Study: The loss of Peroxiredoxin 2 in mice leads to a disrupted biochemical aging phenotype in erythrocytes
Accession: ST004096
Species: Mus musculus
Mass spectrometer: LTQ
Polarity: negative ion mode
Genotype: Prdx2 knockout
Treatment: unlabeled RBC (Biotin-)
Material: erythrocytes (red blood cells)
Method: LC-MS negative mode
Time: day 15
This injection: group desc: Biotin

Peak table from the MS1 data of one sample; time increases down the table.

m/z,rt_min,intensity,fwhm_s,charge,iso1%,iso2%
808.0,6.23,1.1e4,5,-,-,-
774.6,6.23,8.3e3,7,-,-,-
400.2,6.23,7.2e3,6,-,-,-
463.4,6.23,4.8e3,3,-,-,-
667.8,6.23,4.8e3,6,-,-,-
863.5,6.23,3.6e3,5,-,-,-
273.4,6.23,3.0e3,3,-,-,-
640.8,6.23,1.5e3,3,-,-,-
805.8,6.23,1.1e4,5,-,-,-
441.1,6.23,5.7e3,7,-,-,-
867.4,6.23,4.3e3,7,-,-,-
862.5,6.23,3.9e3,4,-,-,-
140.2,6.23,3.9e3,23,-,-,-
370.9,6.23,3.6e3,6,-,-,-
236.2,6.23,3.4e3,3,-,-,-
733.5,6.23,2.9e3,6,-,-,-
582.0,6.23,1.9e3,3,-,-,-
329.4,6.24,1.1e4,3,-,-,-
678.8,6.24,7.2e3,3,-,-,-
872.2,6.24,5.3e3,8,-,-,-
508.5,6.24,4.8e3,8,-,-,-
709.7,6.24,4.7e3,3,-,-,-
428.8,6.24,4.4e3,3,-,-,-
796.4,6.24,4.2e3,11,-,-,-
421.6,6.24,4.2e3,6,-,-,-
840.6,6.24,3.3e3,5,-,-,-
520.4,6.24,2.8e3,3,-,-,-
595.5,6.24,2.8e3,7,-,-,-
464.5,6.25,1.2e4,4,-,-,-
505.4,6.25,7.9e3,5,-,-,-
415.2,6.25,6.9e3,6,-,-,-
889.2,6.25,6.1e3,3,-,-,-
426.4,6.25,5.4e3,5,-,-,-
596.6,6.25,4.9e3,5,-,-,-
915.3,6.25,4.4e3,4,-,-,-
690.2,6.25,3.7e3,3,-,-,-
811.5,6.25,3.4e3,9,-,-,-
478.6,6.25,3.3e3,5,-,-,-
663.6,6.25,3.1e3,3,-,-,-
422.3,6.25,3.1e3,4,-,-,-
